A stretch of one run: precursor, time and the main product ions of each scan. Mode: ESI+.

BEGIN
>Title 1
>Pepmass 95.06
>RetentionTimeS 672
mass/charge | Relative intensity %
---: | ---:
53.9977 | 100.0
95.0601 | 64.5
54.0343 | 53.7
68.0496 | 6.3
END

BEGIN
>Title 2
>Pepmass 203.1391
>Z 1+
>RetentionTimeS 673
mass/charge | Relative intensity %
---: | ---:
84.0809 | 100.0
203.1379 | 64.6
98.0969 | 52.2
143.1185 | 22.8
130.0867 | 14.3
70.0654 | 12.6
161.1277 | 11.5
67.0543 | 7.7
56.0497 | 5.5
END

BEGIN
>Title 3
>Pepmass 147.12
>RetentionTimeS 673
mass/charge | Relative intensity %
---: | ---:
64.9273 | 100.0
123.9647 | 91.3
119.0165 | 5.2
105.9538 | 4.6
147.1208 | 4.4
END

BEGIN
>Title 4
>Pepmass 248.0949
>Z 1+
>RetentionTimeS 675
mass/charge | Relative intensity %
---: | ---:
107.0488 | 100.0
79.0545 | 83.2
231.0695 | 67.0
83.0492 | 43.2
171.0646 | 40.5
81.0697 | 21.9
137.0594 | 20.5
135.0436 | 19.0
53.0389 | 17.8
153.0542 | 16.2
95.0494 | 15.9
230.1037 | 15.8
212.0910 | 15.1
109.0643 | 14.4
67.0544 | 11.8
97.0103 | 9.6
55.0546 | 9.2
125.0599 | 9.1
END

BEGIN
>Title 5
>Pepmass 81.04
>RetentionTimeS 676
mass/charge | Relative intensity %
---: | ---:
54.0343 | 100.0
53.9978 | 29.2
END

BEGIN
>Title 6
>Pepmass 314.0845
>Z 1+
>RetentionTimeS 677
mass/charge | Relative intensity %
---: | ---:
314.0839 | 100.0
268.0516 | 37.4
296.0764 | 29.3
245.0391 | 29.1
226.0688 | 17.8
70.0654 | 6.5
280.0843 | 5.2
271.0567 | 4.3
119.0583 | 3.9
END

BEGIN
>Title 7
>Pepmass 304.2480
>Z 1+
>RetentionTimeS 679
mass/charge | Relative intensity %
---: | ---:
111.1164 | 100.0
69.0700 | 78.6
199.1685 | 11.7
55.0547 | 10.7
53.0028 | 6.2
84.0809 | 3.3
END

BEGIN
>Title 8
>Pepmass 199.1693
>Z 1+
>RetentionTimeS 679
mass/charge | Relative intensity %
---: | ---:
69.0700 | 100.0
111.1164 | 68.1
55.0544 | 16.8
53.0027 | 10.1
171.0880 | 3.1
END

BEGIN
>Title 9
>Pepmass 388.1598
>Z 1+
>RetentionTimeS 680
mass/charge | Relative intensity %
---: | ---:
194.1186 | 100.0
370.1510 | 36.9
179.0950 | 33.0
162.0922 | 14.4
150.0915 | 9.3
71.0730 | 3.8
134.0963 | 3.6
388.1628 | 3.5
91.0543 | 3.2
END

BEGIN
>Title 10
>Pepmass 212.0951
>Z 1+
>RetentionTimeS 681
mass/charge | Relative intensity %
---: | ---:
212.0958 | 100.0
58.0656 | 16.8
123.0109 | 12.8
72.0806 | 11.7
90.0914 | 8.8
168.0684 | 4.6
88.0755 | 4.0
59.0493 | 2.4
53.0022 | 2.0
141.0210 | 0.8
135.0439 | 0.7
70.0649 | 0.7
86.0959 | 0.6
END

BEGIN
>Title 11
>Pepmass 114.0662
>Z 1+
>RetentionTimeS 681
mass/charge | Relative intensity %
---: | ---:
114.0668 | 100.0
86.0710 | 10.8
86.0596 | 1.8
89.0954 | 1.1
63.9088 | 1.0
END

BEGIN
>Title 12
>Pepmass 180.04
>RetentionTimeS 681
mass/charge | Relative intensity %
---: | ---:
56.9651 | 100.0
116.0021 | 15.3
97.9911 | 9.1
105.0332 | 5.8
134.0124 | 3.5
138.0662 | 3.0
END

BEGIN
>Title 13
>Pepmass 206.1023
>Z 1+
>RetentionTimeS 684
mass/charge | Relative intensity %
---: | ---:
129.0542 | 100.0
111.0442 | 36.8
69.0334 | 28.3
171.0644 | 24.0
189.0756 | 18.6
55.0547 | 15.5
83.0492 | 13.3
135.0435 | 8.1
107.0488 | 5.2
79.0544 | 5.0
153.0560 | 3.7
END

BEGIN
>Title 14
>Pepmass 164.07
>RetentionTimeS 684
mass/charge | Relative intensity %
---: | ---:
100.0241 | 100.0
118.0347 | 71.5
123.0401 | 13.9
141.0512 | 11.3
119.0165 | 8.5
82.0138 | 3.1
END

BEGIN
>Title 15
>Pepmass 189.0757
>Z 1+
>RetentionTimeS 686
mass/charge | Relative intensity %
---: | ---:
129.0542 | 100.0
69.0335 | 40.5
111.0442 | 26.7
55.0548 | 16.2
83.0493 | 15.7
107.0603 | 13.1
135.0438 | 11.0
79.0545 | 7.0
107.0488 | 6.0
171.0646 | 5.8
153.0541 | 5.4
148.0868 | 5.2
66.0339 | 4.5
END

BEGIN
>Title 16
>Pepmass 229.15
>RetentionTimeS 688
mass/charge | Relative intensity %
---: | ---:
70.0654 | 100.0
132.0650 | 11.8
86.0602 | 3.8
END

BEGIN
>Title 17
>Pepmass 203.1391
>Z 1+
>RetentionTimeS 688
mass/charge | Relative intensity %
---: | ---:
84.0810 | 100.0
203.1380 | 80.0
98.0961 | 61.2
143.1186 | 23.9
130.0865 | 15.0
70.0650 | 12.7
161.1276 | 12.0
56.0499 | 7.1
67.0546 | 6.7
END

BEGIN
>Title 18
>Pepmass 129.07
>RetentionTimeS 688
mass/charge | Relative intensity %
---: | ---:
84.0809 | 100.0
83.0606 | 11.5
56.0498 | 9.5
END

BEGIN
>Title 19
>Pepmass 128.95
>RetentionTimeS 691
mass/charge | Relative intensity %
---: | ---:
84.0809 | 100.0
56.0498 | 10.3
83.0606 | 4.5
END

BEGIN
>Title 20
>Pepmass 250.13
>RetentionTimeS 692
mass/charge | Relative intensity %
---: | ---:
232.1193 | 100.0
98.0599 | 39.8
81.0337 | 37.3
87.0440 | 17.8
160.9667 | 6.7
69.0334 | 6.3
83.0491 | 6.3
70.0654 | 6.2
250.1266 | 5.6
232.1397 | 5.6
196.0960 | 5.3
86.0603 | 4.6
99.0633 | 4.3
166.1805 | 3.5
184.0965 | 3.4
79.0544 | 3.3
150.0914 | 3.3
87.0487 | 3.1
END

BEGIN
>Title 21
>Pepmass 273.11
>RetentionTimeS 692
mass/charge | Relative intensity %
---: | ---:
141.0652 | 100.0
95.0598 | 20.2
96.0681 | 17.6
84.0443 | 6.1
END

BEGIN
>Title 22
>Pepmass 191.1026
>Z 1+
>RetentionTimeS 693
mass/charge | Relative intensity %
---: | ---:
84.0444 | 100.0
62.0602 | 46.0
128.0710 | 31.6
174.0767 | 29.8
56.0499 | 16.5
68.0495 | 13.2
191.1037 | 13.1
130.0501 | 11.8
173.0922 | 8.5
110.0596 | 3.7
82.0652 | 3.0
END

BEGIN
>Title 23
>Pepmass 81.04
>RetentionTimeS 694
mass/charge | Relative intensity %
---: | ---:
54.0342 | 100.0
53.9977 | 32.1
END

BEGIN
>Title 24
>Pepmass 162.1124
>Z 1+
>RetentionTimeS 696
mass/charge | Relative intensity %
---: | ---:
162.1118 | 100.0
85.0651 | 39.0
116.1067 | 36.7
67.0545 | 19.1
103.0386 | 12.9
60.0810 | 12.0
85.0287 | 10.4
102.0907 | 6.6
144.0651 | 6.3
57.0700 | 6.1
98.0960 | 4.6
57.0336 | 3.7
58.0655 | 3.5
84.0444 | 3.4
95.0494 | 1.8
71.0491 | 1.8
98.0601 | 1.7
65.0386 | 1.6
END

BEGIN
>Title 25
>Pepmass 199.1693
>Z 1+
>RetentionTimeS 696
mass/charge | Relative intensity %
---: | ---:
69.0699 | 100.0
111.1163 | 81.5
55.0547 | 13.8
53.0026 | 9.8
END

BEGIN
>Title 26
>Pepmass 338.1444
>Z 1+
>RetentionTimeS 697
mass/charge | Relative intensity %
---: | ---:
127.0750 | 100.0
85.0651 | 51.8
81.0698 | 31.1
109.0655 | 6.5
79.0544 | 6.2
67.0544 | 5.4
166.8102 | 4.0
57.0700 | 4.0
293.3126 | 3.9
END

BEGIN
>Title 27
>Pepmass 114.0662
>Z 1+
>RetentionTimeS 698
mass/charge | Relative intensity %
---: | ---:
114.0657 | 100.0
86.0711 | 11.4
104.0822 | 4.1
86.0596 | 3.8
53.9386 | 0.8
END

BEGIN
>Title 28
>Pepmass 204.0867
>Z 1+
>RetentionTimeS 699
mass/charge | Relative intensity %
---: | ---:
144.0653 | 100.0
98.0602 | 97.4
187.1076 | 27.8
84.0810 | 25.3
68.0496 | 22.2
136.9499 | 20.4
126.0554 | 20.2
114.0553 | 18.6
127.0859 | 17.2
138.0555 | 17.1
72.0810 | 16.2
70.0649 | 15.6
55.0179 | 13.8
56.0498 | 12.9
162.9294 | 9.1
186.0765 | 9.0
85.0286 | 8.7
116.0711 | 8.7
END

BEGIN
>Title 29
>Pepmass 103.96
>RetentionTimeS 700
mass/charge | Relative intensity %
---: | ---:
58.0655 | 100.0
57.0337 | 21.6
86.0604 | 19.6
END

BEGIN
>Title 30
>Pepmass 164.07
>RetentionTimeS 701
mass/charge | Relative intensity %
---: | ---:
100.0242 | 100.0
118.0347 | 64.9
123.0407 | 16.3
141.0513 | 8.0
82.0138 | 3.3
END

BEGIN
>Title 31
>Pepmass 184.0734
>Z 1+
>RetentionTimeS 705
mass/charge | Relative intensity %
---: | ---:
184.0726 | 100.0
125.0000 | 57.0
86.0966 | 54.3
98.9839 | 41.4
71.0732 | 22.1
60.0809 | 12.3
60.9579 | 9.7
104.1073 | 3.4
56.0497 | 2.3
106.0266 | 2.2
115.9927 | 2.1
END

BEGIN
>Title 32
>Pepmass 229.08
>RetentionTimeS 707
mass/charge | Relative intensity %
---: | ---:
70.0654 | 100.0
132.0650 | 12.2
86.0603 | 4.0
END

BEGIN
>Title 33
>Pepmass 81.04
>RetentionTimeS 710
mass/charge | Relative intensity %
---: | ---:
54.0343 | 100.0
53.9977 | 28.5
52.0014 | 3.4
END

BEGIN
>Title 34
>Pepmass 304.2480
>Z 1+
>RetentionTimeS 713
mass/charge | Relative intensity %
---: | ---:
111.1164 | 100.0
69.0700 | 77.3
199.1685 | 12.1
55.0547 | 11.5
53.0027 | 5.2
83.0858 | 3.2
END

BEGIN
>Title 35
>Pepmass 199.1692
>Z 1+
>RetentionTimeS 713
mass/charge | Relative intensity %
---: | ---:
69.0700 | 100.0
111.1164 | 68.0
55.0548 | 12.3
128.1070 | 8.6
53.0026 | 6.2
END

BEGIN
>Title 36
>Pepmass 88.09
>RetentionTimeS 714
mass/charge | Relative intensity %
---: | ---:
71.0606 | 100.0
88.0870 | 62.7
70.0650 | 25.4
57.0452 | 6.2
END

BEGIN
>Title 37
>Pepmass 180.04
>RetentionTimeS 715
mass/charge | Relative intensity %
---: | ---:
56.9652 | 100.0
116.0023 | 14.4
97.9912 | 10.2
105.0332 | 5.1
134.0123 | 4.7
END

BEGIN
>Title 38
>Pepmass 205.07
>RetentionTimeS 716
mass/charge | Relative intensity %
---: | ---:
130.1093 | 100.0
188.1030 | 69.0
205.0684 | 34.8
174.0878 | 25.3
60.0559 | 7.3
189.1060 | 6.4
131.1140 | 3.7
114.0552 | 3.4
END

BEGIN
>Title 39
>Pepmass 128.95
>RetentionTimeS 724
mass/charge | Relative intensity %
---: | ---:
83.0606 | 100.0
56.0497 | 12.3
END

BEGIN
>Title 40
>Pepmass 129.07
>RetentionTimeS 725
mass/charge | Relative intensity %
---: | ---:
83.0607 | 100.0
56.0498 | 10.7
END

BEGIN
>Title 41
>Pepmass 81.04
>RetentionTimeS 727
mass/charge | Relative intensity %
---: | ---:
54.0343 | 100.0
53.9978 | 43.1
68.8906 | 4.0
67.9072 | 4.0
END

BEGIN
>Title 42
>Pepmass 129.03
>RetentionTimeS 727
mass/charge | Relative intensity %
---: | ---:
83.0606 | 100.0
56.0498 | 11.2
END

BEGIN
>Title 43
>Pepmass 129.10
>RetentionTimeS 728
mass/charge | Relative intensity %
---: | ---:
83.0606 | 100.0
56.0498 | 12.9
END

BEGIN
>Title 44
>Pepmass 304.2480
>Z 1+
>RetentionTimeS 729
mass/charge | Relative intensity %
---: | ---:
111.1164 | 100.0
69.0700 | 72.0
199.1682 | 11.2
55.0547 | 10.4
53.0024 | 5.5
END

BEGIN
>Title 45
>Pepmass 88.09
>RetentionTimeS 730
mass/charge | Relative intensity %
---: | ---:
71.0606 | 100.0
88.0871 | 60.1
70.0650 | 22.7
57.0451 | 3.6
END

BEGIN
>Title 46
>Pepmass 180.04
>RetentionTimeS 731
mass/charge | Relative intensity %
---: | ---:
56.9651 | 100.0
116.0020 | 15.9
97.9910 | 10.7
105.0334 | 4.7
134.0124 | 4.2
END

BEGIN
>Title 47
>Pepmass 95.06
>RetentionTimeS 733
mass/charge | Relative intensity %
---: | ---:
53.9977 | 100.0
95.0600 | 77.2
54.0343 | 53.8
68.0496 | 16.5
END

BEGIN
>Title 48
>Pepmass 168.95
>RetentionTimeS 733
mass/charge | Relative intensity %
---: | ---:
128.9540 | 100.0
100.0753 | 30.4
151.0484 | 21.2
123.0561 | 20.3
152.0321 | 15.9
95.0601 | 5.0
62.9819 | 4.6
97.0040 | 3.5
50.9982 | 3.1
END

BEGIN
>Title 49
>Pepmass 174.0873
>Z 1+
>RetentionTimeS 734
mass/charge | Relative intensity %
---: | ---:
114.0553 | 100.0
70.0650 | 57.7
174.0878 | 27.0
68.0497 | 11.4
71.0493 | 11.3
60.0559 | 7.2
86.0597 | 6.0
69.0335 | 3.1
53.0026 | 3.0
END

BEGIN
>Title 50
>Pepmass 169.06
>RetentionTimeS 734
mass/charge | Relative intensity %
---: | ---:
128.9540 | 100.0
151.0482 | 59.2
100.0754 | 23.1
152.0321 | 21.7
123.0561 | 9.7
141.9886 | 4.4
62.9819 | 4.1
50.9479 | 3.7
END

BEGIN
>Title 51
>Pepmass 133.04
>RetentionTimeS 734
mass/charge | Relative intensity %
---: | ---:
91.0583 | 100.0
90.0548 | 54.9
133.0436 | 19.7
88.0212 | 10.1
73.0104 | 7.5
109.9492 | 4.6
88.0589 | 3.7
115.0694 | 3.7
END

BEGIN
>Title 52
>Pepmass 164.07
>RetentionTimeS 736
mass/charge | Relative intensity %
---: | ---:
100.0241 | 100.0
118.0348 | 69.9
123.0405 | 14.6
141.0512 | 9.9
END

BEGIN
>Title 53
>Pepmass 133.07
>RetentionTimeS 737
mass/charge | Relative intensity %
---: | ---:
91.0583 | 100.0
90.0548 | 59.3
88.0213 | 16.6
73.0105 | 14.9
88.0588 | 4.8
57.0336 | 4.7
109.9480 | 4.2
87.0633 | 3.7
64.9273 | 3.5
115.0319 | 3.3
END

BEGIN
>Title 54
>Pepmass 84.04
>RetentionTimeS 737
mass/charge | Relative intensity %
---: | ---:
56.0498 | 100.0
59.0635 | 5.9
END

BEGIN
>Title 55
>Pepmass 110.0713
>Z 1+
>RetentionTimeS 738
mass/charge | Relative intensity %
---: | ---:
110.0717 | 100.0
83.0601 | 83.3
93.0445 | 55.8
56.0499 | 25.2
81.0447 | 12.6
82.0526 | 4.2
END

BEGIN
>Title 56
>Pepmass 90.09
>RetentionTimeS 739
mass/charge | Relative intensity %
---: | ---:
72.0810 | 100.0
90.0912 | 49.8
70.0651 | 13.0
END

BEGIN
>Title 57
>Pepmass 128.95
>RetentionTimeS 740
mass/charge | Relative intensity %
---: | ---:
83.0606 | 100.0
56.0499 | 10.8
END

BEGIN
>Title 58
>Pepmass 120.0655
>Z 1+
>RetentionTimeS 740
mass/charge | Relative intensity %
---: | ---:
74.0601 | 100.0
56.0498 | 71.8
102.0547 | 15.6
102.0919 | 7.0
120.0652 | 4.6
84.0444 | 3.3
100.1372 | 3.1
END

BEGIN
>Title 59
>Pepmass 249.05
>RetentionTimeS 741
mass/charge | Relative intensity %
---: | ---:
203.0499 | 100.0
100.0213 | 75.8
58.9952 | 59.5
116.0163 | 30.3
146.0266 | 23.4
191.0417 | 22.7
162.0218 | 12.3
128.9529 | 10.3
249.0534 | 9.1
56.0497 | 4.3
76.0388 | 3.6
88.0393 | 3.6
157.0421 | 3.1
END

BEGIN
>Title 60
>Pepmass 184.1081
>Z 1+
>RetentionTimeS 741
mass/charge | Relative intensity %
---: | ---:
110.0839 | 100.0
184.1084 | 97.7
109.0764 | 84.4
123.0911 | 29.7
140.1184 | 25.3
95.0600 | 15.1
68.0498 | 12.8
111.0919 | 11.0
60.9579 | 7.0
70.0649 | 4.1
END

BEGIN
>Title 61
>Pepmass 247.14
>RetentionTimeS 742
mass/charge | Relative intensity %
---: | ---:
247.1405 | 100.0
82.0651 | 31.3
229.1301 | 23.2
124.0869 | 19.5
187.1184 | 13.6
70.0649 | 12.6
213.0866 | 10.9
84.0809 | 10.6
74.0232 | 10.2
125.0718 | 9.8
126.1023 | 9.2
171.0774 | 9.0
170.0821 | 5.3
100.0754 | 5.0
67.0543 | 4.3
128.9528 | 4.2
72.0554 | 4.1
110.0607 | 3.3
END

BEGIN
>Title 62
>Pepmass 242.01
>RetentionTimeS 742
mass/charge | Relative intensity %
---: | ---:
78.9672 | 100.0
74.0058 | 79.7
120.0116 | 72.0
152.9678 | 63.5
90.9670 | 27.3
134.9561 | 10.4
224.9894 | 10.2
110.0717 | 9.9
106.9627 | 9.8
196.0102 | 7.1
124.9737 | 5.5
135.0528 | 5.1
76.0243 | 4.4
125.1528 | 4.4
END

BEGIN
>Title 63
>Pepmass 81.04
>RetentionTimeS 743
mass/charge | Relative intensity %
---: | ---:
54.0343 | 100.0
53.9976 | 25.1
END

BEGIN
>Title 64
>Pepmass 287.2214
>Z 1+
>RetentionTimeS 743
mass/charge | Relative intensity %
---: | ---:
69.0699 | 100.0
111.1162 | 73.0
55.0546 | 18.2
95.3252 | 4.3
143.4521 | 4.2
50.8414 | 3.7
END

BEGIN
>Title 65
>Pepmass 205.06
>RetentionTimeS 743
mass/charge | Relative intensity %
---: | ---:
159.0548 | 100.0
205.0599 | 71.0
131.0602 | 64.8
187.0505 | 43.7
104.0491 | 29.1
84.0444 | 24.6
132.0450 | 16.0
53.0389 | 5.8
87.0441 | 5.4
149.0246 | 5.1
142.0496 | 4.7
130.0502 | 4.7
177.0667 | 4.3
161.0715 | 3.4
END

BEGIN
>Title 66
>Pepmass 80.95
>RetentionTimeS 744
mass/charge | Relative intensity %
---: | ---:
54.0343 | 100.0
53.9977 | 30.3
80.9479 | 25.8
57.9402 | 3.5
END

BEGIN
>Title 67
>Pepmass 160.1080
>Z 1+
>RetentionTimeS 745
mass/charge | Relative intensity %
---: | ---:
160.1083 | 100.0
101.0598 | 45.3
100.0755 | 41.1
55.0544 | 32.5
56.0499 | 10.1
60.0560 | 9.3
82.0655 | 8.5
59.0496 | 7.9
118.0859 | 7.0
83.0492 | 6.8
143.0813 | 2.6
125.0705 | 1.9
END

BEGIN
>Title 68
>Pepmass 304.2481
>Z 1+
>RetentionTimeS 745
mass/charge | Relative intensity %
---: | ---:
111.1164 | 100.0
69.0700 | 70.6
199.1685 | 11.4
55.0544 | 10.1
53.0024 | 6.2
END

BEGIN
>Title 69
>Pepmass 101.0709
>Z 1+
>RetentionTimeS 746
mass/charge | Relative intensity %
---: | ---:
59.0606 | 100.0
84.0444 | 49.0
56.0498 | 16.8
60.0447 | 9.4
55.0546 | 3.4
101.0713 | 3.1
END

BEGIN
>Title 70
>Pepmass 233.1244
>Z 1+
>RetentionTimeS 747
mass/charge | Relative intensity %
---: | ---:
233.1265 | 100.0
68.0498 | 60.4
70.0649 | 34.5
215.1132 | 31.2
114.0553 | 27.4
84.0810 | 11.5
129.0655 | 10.5
86.0596 | 9.3
199.0728 | 8.8
146.0603 | 8.4
84.0554 | 7.8
131.0818 | 7.4
157.0608 | 6.2
225.1401 | 5.7
104.8560 | 5.2
57.0635 | 4.1
END

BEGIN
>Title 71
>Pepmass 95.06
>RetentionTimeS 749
mass/charge | Relative intensity %
---: | ---:
53.9978 | 100.0
54.0343 | 50.2
95.0600 | 49.2
68.0496 | 13.1
END

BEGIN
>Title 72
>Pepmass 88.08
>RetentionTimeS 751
mass/charge | Relative intensity %
---: | ---:
71.0606 | 100.0
70.0650 | 62.5
END

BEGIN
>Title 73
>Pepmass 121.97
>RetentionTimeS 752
mass/charge | Relative intensity %
---: | ---:
80.9480 | 100.0
95.0600 | 28.1
90.0718 | 5.5
END

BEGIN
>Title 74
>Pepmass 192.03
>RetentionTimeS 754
mass/charge | Relative intensity %
---: | ---:
146.0266 | 100.0
146.0600 | 91.1
100.0213 | 42.2
58.9952 | 38.9
88.0393 | 11.7
86.9902 | 11.6
105.0008 | 7.7
192.0322 | 7.3
175.0066 | 6.3
168.8186 | 5.8
71.9824 | 4.2
END

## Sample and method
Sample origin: Homo sapiens
Mass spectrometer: Q Exactive
Clinical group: resistant hypertension patients
Material: urine
Method: pHILIC, Q Exactive, positive mode MS/MS
Extract: chloroform/methanol/water (1:3:1)
Smoking: NonSmoker
Dataset: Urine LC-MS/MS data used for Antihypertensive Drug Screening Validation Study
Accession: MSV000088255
